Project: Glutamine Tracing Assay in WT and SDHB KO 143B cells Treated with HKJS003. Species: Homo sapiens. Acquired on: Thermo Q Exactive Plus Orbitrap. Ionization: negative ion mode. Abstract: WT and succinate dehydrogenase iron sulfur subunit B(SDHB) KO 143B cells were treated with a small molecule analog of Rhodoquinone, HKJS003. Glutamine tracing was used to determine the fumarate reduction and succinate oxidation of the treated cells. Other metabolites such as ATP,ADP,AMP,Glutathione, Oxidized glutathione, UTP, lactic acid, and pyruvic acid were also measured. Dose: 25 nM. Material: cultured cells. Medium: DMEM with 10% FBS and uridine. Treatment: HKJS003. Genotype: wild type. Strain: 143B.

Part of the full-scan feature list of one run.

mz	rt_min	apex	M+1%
151.062	8.72	9.5e7	1
152.059	8.72	7.9e7	-
147.042	8.72	2.3e7	17
149.055	8.72	1.7e7	-
150.052	8.72	1.4e7	-
106.068	8.72	9.5e6	-
150.058	8.72	4.7e6	-
74.023	8.72	3.1e6	3
130.050	8.72	2.0e6	10
83.024	8.72	1.9e6	-
105.065	8.72	1.7e6	-
106.062	8.72	1.5e6	-
114.018	8.72	7.6e5	-
104.062	8.72	6.7e5	-
154.063	8.72	6.4e5	-
174.040	8.74	3.6e7	9
146.045	8.74	2.9e7	17
134.048	8.74	1.2e7	-
133.051	8.74	1.2e7	-
178.053	8.74	9.6e6	9
175.037	8.74	8.7e6	14
214.048	8.74	7.9e6	5
107.065	8.74	7.8e6	-
128.034	8.74	5.5e6	13
129.031	8.74	3.0e6	16
102.055	8.74	2.9e6	-
131.044	8.74	2.2e6	-
178.048	8.74	2.0e6	-
132.041	8.74	2.0e6	-
103.058	8.74	5.7e5	-
105.059	8.74	5.5e5	-
326.112	8.74	4.3e5	-
106.040	8.76	1.3e7	6
179.051	8.76	5.8e6	8
177.050	8.76	3.2e6	-
132.056	8.76	3.0e6	-
145.051	8.76	2.5e6	-
122.035	8.76	1.4e6	-
91.029	8.76	1.3e6	-
136.051	8.76	1.0e6	-
163.062	8.76	1.0e6	-
186.078	8.76	8.5e5	-
129.091	8.76	8.5e5	-
108.019	8.76	7.3e5	-
162.066	8.76	6.6e5	-
124.051	8.76	6.5e5	-
149.046	8.76	6.2e5	-
189.078	8.76	5.7e5	-
93.008	8.76	5.4e5	-
187.062	8.76	5.1e5	-
216.089	8.76	3.8e5	-
190.073	8.76	3.6e5	-
164.046	8.76	3.6e5	-
135.067	8.76	3.4e5	-
136.043	8.79	1.8e6	-
137.040	8.79	1.5e6	-
107.024	8.79	8.6e5	-
80.964	8.79	5.7e5	-
97.040	8.79	3.6e5	-
334.129	8.79	4.7e5	-
78.958	8.81	3.8e6	-
136.036	8.81	9.1e5	-
115.003	8.81	3.7e5	-
94.979	8.83	3.9e6	-
116.071	8.86	8.9e5	-
133.032	8.86	8.2e5	-
300.049	8.86	3.8e5	8
106.040	8.88	9.3e6	-
96.968	8.88	9.3e6	-
182.058	8.88	7.6e6	6
244.059	8.88	5.0e6	7
78.958	8.88	4.8e6	-
107.035	8.88	4.7e6	-
228.064	8.88	4.2e6	6
168.042	8.88	3.9e6	5
136.036	8.88	2.1e6	-
160.061	8.88	8.8e5	-
152.011	8.88	7.2e5	-
95.961	8.88	6.9e5	-
132.029	8.91	8.6e6	-
136.043	8.91	7.6e6	-
133.026	8.91	6.7e6	12
137.040	8.91	6.3e6	-
135.039	8.91	2.5e6	-
122.984	8.91	1.0e6	-
91.049	8.91	9.3e5	-
92.046	8.91	8.6e5	-
280.036	8.91	5.1e5	-
89.036	8.93	8.6e5	-
116.927	9.00	9.7e5	-
171.006	9.00	9.1e5	-
94.979	9.02	3.5e6	-
112.039	9.02	5.9e5	-
426.023	9.05	6.7e5	-
152.046	9.07	7.1e6	-
147.029	9.10	2.6e6	13
78.958	9.10	2.4e6	-
150.039	9.10	1.3e6	-
117.018	9.10	7.1e5	-
129.018	9.10	6.6e5	-
151.042	9.10	3.5e5	-
106.040	9.12	1.3e7	-
107.035	9.12	6.5e6	4
134.035	9.12	2.7e6	-
131.035	9.12	2.2e6	-
91.029	9.12	1.4e6	-
118.040	9.12	1.4e6	8
171.067	9.12	1.3e6	9
210.028	9.12	1.3e6	5
122.035	9.12	1.3e6	-
120.056	9.12	1.3e6	-
121.032	9.12	1.2e6	-
136.051	9.12	1.1e6	-
159.067	9.12	1.0e6	-
90.008	9.12	9.5e5	-
186.078	9.12	8.7e5	-
175.062	9.12	8.6e5	-
93.008	9.12	6.4e5	-
187.062	9.12	6.1e5	-
198.078	9.12	6.1e5	-
172.062	9.12	5.9e5	-
80.964	9.12	5.8e5	-
144.056	9.12	5.6e5	-
160.051	9.12	4.9e5	-
146.071	9.12	4.8e5	-
146.035	9.12	4.7e5	-
116.024	9.12	4.5e5	-
173.046	9.12	4.3e5	-
213.089	9.12	4.2e5	-
201.078	9.12	4.2e5	-
133.040	9.12	4.1e5	-
184.062	9.12	4.1e5	-
173.082	9.12	4.1e5	-
119.025	9.12	4.0e5	-
158.046	9.12	3.6e5	-
606.076	9.15	3.4e7	60
609.079	9.15	3.1e6	25
302.534	9.17	1.8e6	37
112.050	9.19	4.7e5	-
150.030	9.22	2.8e6	-
628.057	9.22	4.4e5	51
268.916	9.24	3.4e6	-
168.990	9.24	2.5e6	4
338.989	9.24	1.8e6	9
145.013	9.24	1.7e6	-
202.072	9.26	5.8e5	-
147.020	9.29	5.2e5	-
150.030	9.34	1.1e7	-
105.037	9.34	5.6e6	-
145.013	9.34	3.3e6	16
101.023	9.34	2.0e6	15
148.023	9.34	2.0e6	-
104.033	9.36	1.0e6	-
149.027	9.36	5.1e5	-
249.956	9.36	3.8e5	-
275.125	9.39	3.0e6	14
229.012	9.39	1.1e6	7
280.142	9.41	1.3e6	5
137.027	9.43	1.1e6	-
116.927	9.46	4.2e6	-
194.905	9.46	2.9e6	-
136.023	9.46	8.6e5	-
117.928	9.46	5.3e5	-
195.905	9.46	4.6e5	-
134.894	9.46	3.4e5	-
94.979	9.48	3.6e6	-
272.884	9.48	3.6e5	-
135.020	9.51	2.6e6	-
118.013	9.53	8.7e5	-
117.009	9.53	4.6e5	-
135.020	9.55	7.8e6	-
78.958	9.58	5.3e6	-
334.063	9.58	3.4e5	-
333.060	9.63	3.1e6	-
259.023	9.63	2.5e6	-
74.023	9.63	4.3e5	-
133.013	9.65	4.8e7	12
137.027	9.65	4.3e7	-
136.023	9.65	1.5e7	-
106.040	9.65	1.1e7	-
115.003	9.65	5.4e6	11
119.016	9.65	4.6e6	-
118.013	9.65	1.7e6	-
91.029	9.65	1.2e6	-
92.033	9.65	5.8e5	-
139.031	9.65	4.6e5	-
71.013	9.65	4.5e5	-
279.035	9.65	4.4e5	22
221.060	9.65	4.5e6	-
319.037	9.67	4.1e5	5
96.968	9.70	1.8e7	-
276.980	9.70	3.9e5	-
222.063	9.70	3.5e5	14
78.958	9.72	8.5e6	-
168.990	9.72	4.4e6	4
143.107	9.72	9.7e5	-
338.989	9.72	6.8e5	7
107.035	9.75	4.8e6	-
176.935	9.75	2.2e6	-
292.924	9.75	5.9e5	-
